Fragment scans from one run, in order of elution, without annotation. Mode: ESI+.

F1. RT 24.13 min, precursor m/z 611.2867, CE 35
{"data": [[195.130, 13], [367.303, 13], [397.244, 42], [398.282, 55], [399.267, 82], [438.260, 11], [448.252, 21], [449.269, 64], [450.223, 100], [579.253, 40]]}

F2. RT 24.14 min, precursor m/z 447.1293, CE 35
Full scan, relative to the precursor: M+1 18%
{"data": [[267.155, 27], [345.026, 20], [355.179, 28], [373.180, 24], [377.231, 79], [393.134, 23], [419.111, 29], [429.139, 100], [430.164, 72], [438.947, 20]]}

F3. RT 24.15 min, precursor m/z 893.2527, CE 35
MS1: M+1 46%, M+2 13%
{"data": [[598.681, 50], [665.128, 60], [729.813, 100], [762.678, 44], [785.656, 42], [791.909, 27], [803.938, 82], [849.122, 68], [861.070, 53], [875.278, 38]]}

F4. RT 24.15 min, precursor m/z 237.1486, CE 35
{"data": [[86.062, 36], [87.094, 29], [219.050, 100]]}

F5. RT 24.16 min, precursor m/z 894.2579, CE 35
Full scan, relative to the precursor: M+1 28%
{"data": [[563.304, 51], [591.674, 41], [667.288, 100], [746.880, 71], [813.257, 42], [818.274, 40], [850.605, 30], [860.264, 41], [875.575, 43], [876.467, 90]]}

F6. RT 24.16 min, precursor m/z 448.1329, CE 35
{"data": [[195.120, 100], [236.109, 36], [289.096, 11], [304.076, 10], [379.894, 17], [386.430, 11], [411.969, 12], [430.295, 68], [438.738, 34], [439.385, 27]]}

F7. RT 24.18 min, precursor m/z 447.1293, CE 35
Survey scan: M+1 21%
{"data": [[145.008, 9], [285.273, 12], [345.018, 9], [373.396, 18], [377.180, 16], [403.220, 10], [411.388, 18], [429.225, 100], [430.186, 28], [438.046, 14]]}

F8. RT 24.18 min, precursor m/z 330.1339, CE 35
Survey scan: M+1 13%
{"data": [[145.147, 5], [177.088, 100]]}

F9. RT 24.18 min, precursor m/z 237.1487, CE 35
{"data": [[86.104, 87], [87.059, 70], [88.058, 18], [166.208, 4], [167.176, 7], [191.147, 4], [219.153, 100]]}

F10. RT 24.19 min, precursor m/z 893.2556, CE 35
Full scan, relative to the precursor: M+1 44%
{"data": [[451.847, 50], [453.283, 48], [480.318, 73], [545.224, 56], [692.315, 87], [710.700, 100], [711.619, 56], [737.964, 81], [762.690, 100], [874.968, 74]]}

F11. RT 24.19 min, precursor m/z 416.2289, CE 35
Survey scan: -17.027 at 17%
{"data": [[219.220, 50], [237.089, 100], [347.925, 12], [395.693, 5], [396.363, 17], [397.223, 5], [398.346, 11], [400.134, 5], [404.134, 9], [407.047, 8]]}

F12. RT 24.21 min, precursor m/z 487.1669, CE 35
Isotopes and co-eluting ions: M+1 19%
{"data": [[144.867, 15], [162.980, 12], [271.093, 20], [289.001, 12], [307.255, 8], [325.058, 100], [396.921, 10], [423.352, 9], [451.001, 13], [468.940, 51]]}

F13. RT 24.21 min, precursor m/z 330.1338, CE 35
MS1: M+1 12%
{"data": [[145.054, 4], [177.105, 100]]}

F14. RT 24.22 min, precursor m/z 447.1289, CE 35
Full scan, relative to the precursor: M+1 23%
{"data": [[243.245, 8], [285.254, 17], [291.163, 12], [355.124, 35], [377.295, 38], [384.306, 17], [429.064, 100], [430.129, 16], [430.753, 20], [438.503, 22]]}

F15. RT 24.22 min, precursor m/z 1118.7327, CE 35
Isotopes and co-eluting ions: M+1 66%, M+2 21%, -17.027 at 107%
{"data": [[462.953, 33], [500.235, 21], [601.388, 41], [614.845, 96], [723.265, 28], [849.216, 36], [908.253, 20], [966.057, 13], [1032.999, 22], [1088.114, 100]]}

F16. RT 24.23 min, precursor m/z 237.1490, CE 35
{"data": [[86.091, 100], [167.088, 4], [173.165, 3], [219.102, 79]]}

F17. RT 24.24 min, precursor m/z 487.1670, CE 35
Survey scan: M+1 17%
{"data": [[145.059, 13], [163.134, 11], [221.147, 19], [239.062, 9], [324.941, 100], [391.760, 11], [441.349, 14], [451.123, 24], [469.257, 33], [478.674, 13]]}

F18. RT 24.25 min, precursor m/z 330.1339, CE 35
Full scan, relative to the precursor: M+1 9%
{"data": [[145.069, 5], [177.030, 100]]}

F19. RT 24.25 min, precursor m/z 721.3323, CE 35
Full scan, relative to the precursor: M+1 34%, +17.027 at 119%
{"data": [[269.324, 17], [298.758, 16], [452.320, 21], [468.967, 15], [521.261, 36], [523.596, 17], [606.895, 25], [661.420, 27], [689.307, 34], [703.332, 100]]}

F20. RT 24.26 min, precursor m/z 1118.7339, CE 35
{"data": [[591.058, 27], [746.985, 19], [796.110, 25], [939.305, 33], [943.037, 58], [997.556, 19], [1047.825, 45], [1075.610, 39], [1100.914, 51], [1102.641, 100]]}

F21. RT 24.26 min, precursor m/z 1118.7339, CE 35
{"data": [[624.100, 14], [649.351, 27], [743.908, 48], [794.211, 14], [867.036, 16], [956.363, 100], [1001.476, 25], [1021.457, 19], [1047.509, 12], [1099.781, 42]]}

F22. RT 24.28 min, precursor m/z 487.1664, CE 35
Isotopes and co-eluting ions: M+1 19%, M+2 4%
{"data": [[239.172, 29], [270.965, 11], [325.100, 100], [351.242, 10], [383.679, 10], [413.350, 8], [431.159, 16], [451.120, 13], [468.406, 26], [469.328, 36]]}

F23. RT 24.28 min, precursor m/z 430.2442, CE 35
{"data": [[157.206, 10], [215.089, 26], [219.145, 11], [233.027, 47], [384.081, 10], [393.298, 18], [394.171, 11], [412.204, 100], [413.217, 32], [420.775, 13]]}

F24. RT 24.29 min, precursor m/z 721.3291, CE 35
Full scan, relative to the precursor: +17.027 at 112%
{"data": [[442.195, 33], [529.551, 30], [559.190, 100], [615.763, 84], [639.759, 30], [646.618, 34], [677.245, 31], [685.621, 47], [689.239, 98], [704.828, 47]]}

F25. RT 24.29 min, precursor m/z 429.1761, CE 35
{"data": [[238.115, 87], [239.236, 100], [266.995, 27], [282.087, 26], [319.222, 38], [355.293, 24], [379.921, 33], [393.343, 51], [394.420, 46], [411.250, 98]]}

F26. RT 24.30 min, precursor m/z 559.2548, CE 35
{"data": [[377.245, 18], [456.705, 14], [462.351, 100], [463.226, 36], [466.097, 18], [471.801, 81], [509.449, 12], [537.622, 54], [541.255, 28], [546.853, 24]]}

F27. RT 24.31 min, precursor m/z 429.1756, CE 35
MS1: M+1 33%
{"data": [[238.206, 24], [239.299, 100], [327.169, 36], [349.058, 19], [357.088, 37], [383.106, 20], [384.187, 26], [410.664, 27], [411.284, 82], [418.062, 62]]}

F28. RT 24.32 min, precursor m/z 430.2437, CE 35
{"data": [[157.137, 43], [159.145, 35], [215.048, 37], [232.966, 82], [268.192, 30], [362.675, 33], [402.120, 46], [412.273, 100], [413.247, 51], [420.747, 35]]}

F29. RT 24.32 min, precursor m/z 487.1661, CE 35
{"data": [[162.889, 22], [239.263, 43], [268.892, 21], [287.147, 26], [291.295, 31], [347.075, 28], [397.349, 21], [431.036, 36], [451.193, 28], [469.210, 100]]}

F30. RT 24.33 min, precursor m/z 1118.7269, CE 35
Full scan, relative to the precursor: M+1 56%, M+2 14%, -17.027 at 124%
{"data": [[686.597, 28], [794.918, 32], [798.472, 74], [812.452, 29], [907.533, 24], [956.744, 47], [998.696, 100], [1037.001, 48], [1049.604, 48], [1090.885, 12]]}

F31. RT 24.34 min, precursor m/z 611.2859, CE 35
{"data": [[195.069, 15], [397.271, 32], [398.318, 63], [399.357, 86], [438.212, 14], [448.302, 19], [449.222, 62], [450.295, 100], [472.328, 14], [579.295, 43]]}

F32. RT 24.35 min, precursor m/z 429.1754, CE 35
{"data": [[199.141, 15], [249.088, 15], [250.201, 17], [369.163, 65], [385.913, 13], [387.158, 12], [410.395, 10], [411.129, 100], [416.891, 17], [420.262, 21]]}

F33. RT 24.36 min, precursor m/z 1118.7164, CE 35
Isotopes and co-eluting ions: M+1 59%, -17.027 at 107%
{"data": [[528.137, 35], [918.023, 99], [944.268, 78], [1048.436, 100]]}

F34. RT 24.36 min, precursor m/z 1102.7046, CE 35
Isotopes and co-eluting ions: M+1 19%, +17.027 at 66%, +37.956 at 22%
{"data": [[485.311, 14], [486.292, 17], [608.447, 8], [647.330, 15], [648.328, 27], [665.202, 63], [666.322, 100], [1043.529, 9], [1044.419, 24], [1084.489, 37]]}

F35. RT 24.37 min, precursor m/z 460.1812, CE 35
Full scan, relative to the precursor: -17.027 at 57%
{"data": [[154.137, 4], [163.191, 12], [195.082, 100], [248.094, 4], [261.130, 3], [266.155, 6], [285.165, 5], [303.183, 16], [389.129, 5], [406.972, 8]]}

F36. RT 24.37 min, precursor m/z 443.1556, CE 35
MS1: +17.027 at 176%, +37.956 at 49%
{"data": [[339.016, 24], [345.670, 31], [351.122, 15], [352.313, 15], [389.094, 27], [401.300, 15], [407.149, 34], [425.002, 100], [429.021, 21], [434.430, 25]]}

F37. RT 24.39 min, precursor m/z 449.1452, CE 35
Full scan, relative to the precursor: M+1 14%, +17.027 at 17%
{"data": [[282.175, 19], [287.147, 100], [309.130, 11], [345.320, 14], [346.988, 21], [352.774, 15], [363.185, 16], [404.973, 13], [416.926, 18], [431.224, 89]]}

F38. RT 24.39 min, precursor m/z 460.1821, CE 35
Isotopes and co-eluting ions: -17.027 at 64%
{"data": [[154.167, 4], [163.049, 15], [195.174, 100], [248.085, 6], [261.106, 4], [265.981, 6], [285.122, 5], [303.147, 18], [388.908, 5], [407.068, 5]]}

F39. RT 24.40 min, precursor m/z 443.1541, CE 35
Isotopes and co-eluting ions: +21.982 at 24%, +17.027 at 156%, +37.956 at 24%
{"data": [[317.324, 23], [325.152, 24], [346.273, 36], [361.759, 26], [378.238, 21], [397.270, 45], [415.231, 41], [425.000, 100], [433.838, 72], [434.862, 33]]}

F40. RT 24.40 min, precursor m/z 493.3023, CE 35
{"data": [[300.934, 31], [311.067, 21], [313.177, 35], [331.138, 61], [394.122, 21], [449.386, 26], [457.316, 60], [466.388, 27], [475.343, 100], [476.172, 35]]}

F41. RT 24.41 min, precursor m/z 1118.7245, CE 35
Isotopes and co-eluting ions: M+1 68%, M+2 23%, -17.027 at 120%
{"data": [[655.895, 17], [910.443, 28], [937.399, 11], [956.409, 14], [1031.510, 17], [1100.477, 32], [1102.488, 100]]}

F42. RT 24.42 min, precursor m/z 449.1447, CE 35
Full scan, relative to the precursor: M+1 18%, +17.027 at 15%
{"data": [[287.231, 100], [328.169, 4], [345.034, 8], [351.174, 5], [360.422, 7], [373.171, 5], [374.665, 6], [393.000, 6], [430.434, 5], [431.134, 25]]}

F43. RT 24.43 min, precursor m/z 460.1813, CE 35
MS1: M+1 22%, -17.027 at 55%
{"data": [[154.127, 4], [163.121, 12], [195.062, 100], [247.994, 5], [261.126, 5], [266.125, 7], [285.170, 4], [298.213, 7], [303.197, 13], [407.060, 7]]}

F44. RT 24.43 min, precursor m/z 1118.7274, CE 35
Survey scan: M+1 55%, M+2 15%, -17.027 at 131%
{"data": [[566.293, 25], [749.130, 20], [753.749, 36], [775.892, 42], [850.392, 13], [856.122, 18], [885.310, 100], [1012.501, 69], [1072.776, 37], [1075.234, 12]]}

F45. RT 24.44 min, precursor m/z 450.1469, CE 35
{"data": [[268.091, 100], [276.274, 77], [287.061, 74], [288.088, 47], [360.063, 40], [378.035, 47], [393.689, 38], [429.830, 42], [431.495, 99], [440.769, 72]]}

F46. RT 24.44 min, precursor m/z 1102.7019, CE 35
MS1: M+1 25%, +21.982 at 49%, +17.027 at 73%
{"data": [[485.438, 18], [486.325, 15], [647.240, 22], [648.315, 21], [665.189, 70], [666.334, 100], [892.433, 18], [893.281, 11], [1044.377, 24], [1084.596, 35]]}

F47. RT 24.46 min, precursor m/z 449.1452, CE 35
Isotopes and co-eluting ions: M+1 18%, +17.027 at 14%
{"data": [[196.038, 8], [199.094, 5], [287.202, 100], [331.016, 10], [354.151, 4], [389.437, 9], [403.084, 5], [430.949, 11], [440.499, 7], [441.193, 6]]}

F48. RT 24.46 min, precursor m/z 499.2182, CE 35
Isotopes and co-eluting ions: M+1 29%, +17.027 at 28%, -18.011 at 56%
{"data": [[337.369, 19], [355.014, 10], [365.983, 38], [374.269, 10], [438.352, 18], [445.035, 15], [452.981, 46], [463.102, 46], [475.926, 10], [481.079, 100]]}

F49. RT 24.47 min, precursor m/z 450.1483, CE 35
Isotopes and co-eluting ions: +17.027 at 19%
{"data": [[250.178, 50], [268.087, 78], [276.326, 36], [287.356, 53], [288.174, 61], [294.133, 38], [405.389, 78], [432.163, 100], [433.020, 39], [433.777, 29]]}

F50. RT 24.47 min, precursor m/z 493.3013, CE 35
{"data": [[233.204, 10], [249.151, 6], [292.904, 7], [318.848, 7], [377.196, 100], [421.381, 12], [432.958, 9], [456.955, 14], [475.270, 53], [484.121, 26]]}

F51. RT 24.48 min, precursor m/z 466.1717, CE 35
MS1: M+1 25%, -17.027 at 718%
{"data": [[225.134, 3], [231.071, 3], [249.153, 13], [267.037, 100], [290.999, 4], [413.193, 9], [422.242, 8], [431.127, 8], [447.509, 4], [448.799, 33]]}

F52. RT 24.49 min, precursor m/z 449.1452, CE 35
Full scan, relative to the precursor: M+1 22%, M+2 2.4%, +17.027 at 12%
{"data": [[235.976, 6], [287.269, 100], [328.358, 7], [355.031, 19], [363.154, 9], [371.357, 7], [389.098, 7], [413.124, 20], [431.078, 32], [432.215, 24]]}

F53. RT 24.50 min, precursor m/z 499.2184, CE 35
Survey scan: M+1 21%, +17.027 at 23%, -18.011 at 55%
{"data": [[233.116, 51], [309.275, 25], [337.215, 22], [384.043, 56], [402.777, 30], [452.952, 33], [458.815, 21], [463.172, 52], [481.079, 100], [482.018, 24]]}

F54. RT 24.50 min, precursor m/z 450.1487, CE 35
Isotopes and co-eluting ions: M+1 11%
{"data": [[250.083, 38], [257.179, 18], [268.172, 31], [287.100, 16], [408.902, 17], [414.503, 20], [427.971, 17], [432.214, 100], [433.053, 31], [441.078, 39]]}

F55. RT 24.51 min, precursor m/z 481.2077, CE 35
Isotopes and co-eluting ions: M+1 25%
{"data": [[341.276, 3], [359.214, 10], [417.102, 4], [435.113, 7], [445.108, 9], [463.108, 100]]}

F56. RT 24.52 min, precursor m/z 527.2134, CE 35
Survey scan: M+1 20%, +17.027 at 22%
{"data": [[353.186, 19], [362.222, 28], [385.299, 13], [414.119, 36], [457.325, 15], [491.225, 13], [495.209, 15], [509.109, 100], [512.438, 16], [518.385, 16]]}

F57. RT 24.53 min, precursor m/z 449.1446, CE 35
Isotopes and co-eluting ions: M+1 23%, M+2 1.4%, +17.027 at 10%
{"data": [[195.231, 9], [237.040, 11], [287.227, 55], [326.712, 13], [327.370, 10], [409.398, 16], [413.210, 16], [430.033, 25], [431.311, 100], [437.134, 11]]}

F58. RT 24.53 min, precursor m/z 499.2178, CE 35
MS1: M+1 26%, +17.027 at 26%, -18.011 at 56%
{"data": [[293.301, 14], [322.120, 14], [347.281, 15], [348.094, 27], [383.949, 67], [401.296, 15], [445.058, 20], [455.350, 18], [481.210, 100], [490.213, 27]]}

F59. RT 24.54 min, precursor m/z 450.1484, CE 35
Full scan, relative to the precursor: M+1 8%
{"data": [[250.030, 46], [268.154, 100], [276.087, 20], [288.138, 38], [336.743, 38], [350.396, 31], [369.040, 97], [414.242, 42], [432.143, 94], [441.805, 18]]}

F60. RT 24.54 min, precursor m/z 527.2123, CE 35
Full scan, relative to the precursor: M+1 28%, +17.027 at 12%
{"data": [[213.251, 40], [279.222, 39], [361.220, 49], [362.163, 52], [414.014, 69], [463.167, 38], [491.945, 100], [506.725, 59], [509.202, 76], [510.209, 37]]}

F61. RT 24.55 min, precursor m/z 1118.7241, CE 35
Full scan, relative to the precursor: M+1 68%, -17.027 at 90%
{"data": [[928.498, 57], [931.314, 100], [966.334, 50], [1012.186, 31], [1102.105, 75]]}

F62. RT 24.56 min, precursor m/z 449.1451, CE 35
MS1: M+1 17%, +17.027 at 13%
{"data": [[236.127, 29], [243.277, 33], [267.301, 31], [284.006, 27], [287.078, 100], [335.144, 35], [399.249, 33], [405.417, 77], [407.385, 27], [431.247, 77]]}

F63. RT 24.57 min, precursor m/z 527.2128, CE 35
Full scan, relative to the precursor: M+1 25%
{"data": [[362.227, 64], [364.766, 33], [414.218, 55], [423.798, 55], [437.126, 64], [464.899, 38], [492.067, 32], [495.123, 26], [509.226, 100], [515.755, 30]]}

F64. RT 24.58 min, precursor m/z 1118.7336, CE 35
{"data": [[485.551, 15], [682.368, 57], [776.608, 42], [849.196, 20], [876.265, 15], [986.394, 31], [1018.625, 100], [1040.518, 31]]}

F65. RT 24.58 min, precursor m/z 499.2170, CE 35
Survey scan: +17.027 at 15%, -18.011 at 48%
{"data": [[378.990, 37], [382.256, 48], [383.791, 80], [407.966, 31], [453.143, 37], [456.170, 30], [463.339, 47], [481.124, 100], [482.135, 78], [490.355, 58]]}

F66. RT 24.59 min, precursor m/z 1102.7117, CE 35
{"data": [[485.225, 12], [486.183, 22], [647.308, 23], [648.327, 34], [665.232, 83], [666.211, 100], [892.518, 16], [971.517, 9], [1044.517, 22], [1084.529, 52]]}

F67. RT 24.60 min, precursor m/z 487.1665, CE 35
{"data": [[210.926, 16], [309.164, 31], [325.029, 100], [366.201, 25], [395.057, 16], [406.307, 22], [442.330, 19], [443.161, 19], [469.168, 70], [470.651, 18]]}

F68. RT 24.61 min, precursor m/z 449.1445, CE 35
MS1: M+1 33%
{"data": [[152.084, 9], [161.088, 9], [185.096, 13], [277.199, 11], [287.250, 64], [385.122, 10], [405.194, 14], [407.177, 9], [431.174, 100], [432.278, 36]]}

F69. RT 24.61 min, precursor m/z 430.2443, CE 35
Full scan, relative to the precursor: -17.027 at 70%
{"data": [[187.174, 30], [189.191, 97], [231.168, 100], [233.110, 41], [248.064, 34], [255.194, 34], [266.073, 23], [273.072, 76], [359.078, 33], [377.041, 72]]}

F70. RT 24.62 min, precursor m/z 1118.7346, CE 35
{"data": [[847.076, 58], [925.716, 33], [940.983, 86], [956.026, 28], [972.513, 100], [989.020, 29], [1016.189, 62], [1081.517, 54], [1086.332, 45], [1100.213, 45]]}

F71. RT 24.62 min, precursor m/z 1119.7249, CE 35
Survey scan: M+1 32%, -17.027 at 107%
{"data": [[833.045, 7], [891.735, 13], [957.358, 100], [1073.161, 75], [1075.937, 36]]}

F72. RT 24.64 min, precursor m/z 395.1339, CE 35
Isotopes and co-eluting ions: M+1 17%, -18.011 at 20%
{"data": [[233.222, 33], [255.213, 21], [291.165, 17], [308.995, 20], [325.186, 18], [341.243, 26], [358.927, 18], [363.265, 64], [377.258, 100], [386.708, 22]]}

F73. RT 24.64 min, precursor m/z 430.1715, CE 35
{"data": [[187.170, 15], [189.144, 87], [207.096, 23], [230.984, 100], [248.084, 30], [255.102, 37], [266.185, 23], [273.140, 73], [359.002, 30], [377.078, 65]]}

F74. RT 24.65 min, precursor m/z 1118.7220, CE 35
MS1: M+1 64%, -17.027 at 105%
{"data": [[761.445, 33], [764.887, 41], [939.150, 10], [974.885, 8], [997.113, 100], [998.219, 36], [1037.548, 64], [1086.344, 35], [1100.736, 12]]}

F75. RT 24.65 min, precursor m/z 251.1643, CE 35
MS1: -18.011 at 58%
{"data": [[117.134, 7], [130.133, 4], [175.074, 7], [189.202, 8], [191.246, 4], [193.159, 3], [205.108, 34], [207.164, 4], [215.125, 7], [232.967, 100]]}

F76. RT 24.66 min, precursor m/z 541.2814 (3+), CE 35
{"data": [[491.374, 13], [497.918, 4], [509.716, 8], [525.620, 8], [680.041, 5], [736.530, 100], [737.419, 4]]}

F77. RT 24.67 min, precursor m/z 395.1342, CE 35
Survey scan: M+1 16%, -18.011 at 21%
{"data": [[255.207, 18], [312.118, 18], [334.893, 34], [337.327, 22], [339.102, 33], [346.268, 21], [351.431, 17], [363.104, 51], [377.128, 100], [386.356, 28]]}

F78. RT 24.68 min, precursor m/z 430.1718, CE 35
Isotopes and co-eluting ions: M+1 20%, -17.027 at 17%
{"data": [[189.123, 88], [207.072, 22], [230.945, 100], [248.113, 33], [255.140, 33], [266.086, 26], [273.150, 77], [358.977, 33], [377.073, 64], [394.934, 10]]}

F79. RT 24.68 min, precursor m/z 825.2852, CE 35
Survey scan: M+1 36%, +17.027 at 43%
{"data": [[413.079, 39], [563.216, 40], [567.419, 42], [619.101, 57], [632.201, 34], [724.797, 78], [751.421, 81], [794.049, 92], [807.318, 100], [808.351, 43]]}

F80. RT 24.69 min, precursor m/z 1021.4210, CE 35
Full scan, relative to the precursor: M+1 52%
{"data": [[322.014, 10], [646.333, 11], [709.371, 14], [778.008, 56], [778.891, 26], [789.978, 22], [794.852, 9], [820.282, 21], [859.338, 31], [890.050, 100]]}

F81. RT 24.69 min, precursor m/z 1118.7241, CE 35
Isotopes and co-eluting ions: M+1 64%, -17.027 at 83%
{"data": [[681.965, 83], [894.294, 96], [957.096, 100], [1100.687, 63]]}

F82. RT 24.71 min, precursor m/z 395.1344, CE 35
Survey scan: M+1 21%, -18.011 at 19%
{"data": [[227.062, 26], [253.254, 13], [255.074, 18], [309.060, 16], [335.252, 32], [349.297, 25], [351.294, 19], [363.335, 50], [377.258, 100], [380.060, 26]]}

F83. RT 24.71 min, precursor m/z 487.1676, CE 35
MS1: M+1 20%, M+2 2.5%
{"data": [[144.842, 5], [163.123, 13], [271.010, 17], [289.096, 12], [324.908, 100], [396.463, 10], [405.263, 9], [450.860, 10], [468.948, 10], [477.899, 5]]}

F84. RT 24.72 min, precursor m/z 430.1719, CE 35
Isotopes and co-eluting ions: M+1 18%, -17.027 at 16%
{"data": [[187.111, 14], [189.180, 89], [207.123, 27], [231.103, 100], [248.052, 36], [255.164, 35], [266.112, 31], [273.037, 79], [359.134, 33], [376.970, 71]]}

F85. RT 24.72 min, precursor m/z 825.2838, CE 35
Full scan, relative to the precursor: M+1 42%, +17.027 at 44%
{"data": [[471.328, 60], [621.230, 64], [662.980, 80], [673.318, 90], [694.938, 59], [695.703, 99], [762.065, 67], [802.472, 100], [806.414, 38], [807.551, 56]]}

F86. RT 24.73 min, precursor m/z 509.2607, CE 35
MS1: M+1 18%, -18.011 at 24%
{"data": [[241.178, 25], [243.215, 32], [317.347, 44], [380.969, 27], [389.982, 29], [396.200, 44], [411.442, 69], [481.439, 65], [491.093, 100], [492.353, 47]]}

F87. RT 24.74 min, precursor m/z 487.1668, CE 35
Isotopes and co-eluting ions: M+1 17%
{"data": [[162.910, 15], [288.859, 10], [324.872, 100], [387.266, 12], [396.296, 30], [425.141, 13], [428.852, 22], [451.111, 20], [469.238, 25], [478.183, 11]]}

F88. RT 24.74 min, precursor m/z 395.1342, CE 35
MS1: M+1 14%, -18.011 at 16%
{"data": [[157.074, 40], [158.974, 32], [227.172, 20], [275.081, 37], [309.114, 33], [319.894, 24], [323.120, 25], [329.084, 55], [363.229, 53], [377.333, 100]]}

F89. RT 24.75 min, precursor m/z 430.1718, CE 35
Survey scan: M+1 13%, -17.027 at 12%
{"data": [[189.102, 76], [207.120, 21], [230.975, 100], [233.186, 37], [247.988, 29], [255.072, 31], [266.106, 27], [273.104, 70], [358.999, 34], [376.993, 54]]}

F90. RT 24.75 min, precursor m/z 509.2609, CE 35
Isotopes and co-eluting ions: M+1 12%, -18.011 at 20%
{"data": [[242.987, 23], [244.924, 25], [261.015, 42], [372.125, 18], [433.080, 25], [463.056, 32], [465.310, 64], [473.331, 18], [476.961, 26], [491.182, 100]]}

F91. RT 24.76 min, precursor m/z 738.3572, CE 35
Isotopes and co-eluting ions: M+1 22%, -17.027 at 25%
{"data": [[253.118, 36], [325.059, 100], [455.043, 76], [486.521, 32], [487.137, 26], [540.178, 30], [550.470, 24], [607.554, 33], [617.899, 27], [719.738, 24]]}

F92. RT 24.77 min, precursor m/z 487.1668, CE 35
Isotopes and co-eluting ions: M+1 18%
{"data": [[263.312, 13], [309.336, 11], [314.949, 11], [325.064, 100], [363.098, 10], [429.306, 9], [451.173, 12], [459.284, 12], [466.564, 14], [468.766, 27]]}

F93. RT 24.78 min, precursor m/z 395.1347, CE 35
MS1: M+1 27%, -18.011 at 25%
{"data": [[270.335, 20], [294.842, 26], [296.234, 44], [313.083, 19], [335.283, 25], [348.277, 24], [351.182, 24], [353.157, 35], [367.738, 71], [377.284, 100]]}

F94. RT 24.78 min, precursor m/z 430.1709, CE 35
{"data": [[159.146, 17], [187.169, 50], [189.177, 35], [231.109, 35], [233.075, 100], [248.020, 16], [255.074, 13], [273.145, 25], [358.911, 12], [376.994, 23]]}

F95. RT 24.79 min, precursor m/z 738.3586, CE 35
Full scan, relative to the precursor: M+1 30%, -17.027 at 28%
{"data": [[324.754, 100], [437.018, 22], [486.810, 27], [576.104, 22], [578.183, 25], [688.668, 76], [706.428, 42], [719.669, 46], [720.496, 88], [726.101, 24]]}

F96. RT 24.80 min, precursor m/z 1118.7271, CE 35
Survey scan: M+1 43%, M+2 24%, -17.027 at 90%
{"data": [[880.306, 69], [1015.356, 100], [1073.159, 21], [1086.243, 84], [1100.302, 31]]}

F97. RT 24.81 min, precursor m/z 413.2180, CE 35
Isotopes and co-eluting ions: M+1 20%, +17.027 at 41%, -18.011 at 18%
{"data": [[144.978, 9], [189.018, 12], [285.033, 19], [315.261, 13], [335.008, 11], [343.853, 23], [344.978, 100], [381.326, 56], [394.173, 27], [395.375, 65]]}

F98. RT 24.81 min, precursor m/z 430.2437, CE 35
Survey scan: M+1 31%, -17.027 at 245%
{"data": [[159.176, 14], [187.196, 36], [189.147, 12], [215.054, 5], [231.175, 8], [233.201, 100], [273.093, 7], [377.094, 8], [394.394, 13], [395.134, 5]]}

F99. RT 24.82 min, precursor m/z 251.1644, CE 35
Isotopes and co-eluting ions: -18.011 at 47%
{"data": [[86.119, 19], [117.141, 19], [130.037, 11], [159.056, 9], [175.004, 12], [194.872, 11], [204.985, 9], [209.175, 9], [215.095, 27], [233.014, 100]]}

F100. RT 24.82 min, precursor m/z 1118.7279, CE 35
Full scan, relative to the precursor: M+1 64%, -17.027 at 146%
{"data": [[894.712, 100], [1010.213, 37], [1086.602, 29], [1100.371, 50]]}

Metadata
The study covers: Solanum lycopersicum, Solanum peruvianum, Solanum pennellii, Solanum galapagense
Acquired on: LTQ-FT (Thermo Fisher Scientific)
Run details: tissue: fruit; organism: Solanum habrochaites; cultivar: LA1777
Dataset: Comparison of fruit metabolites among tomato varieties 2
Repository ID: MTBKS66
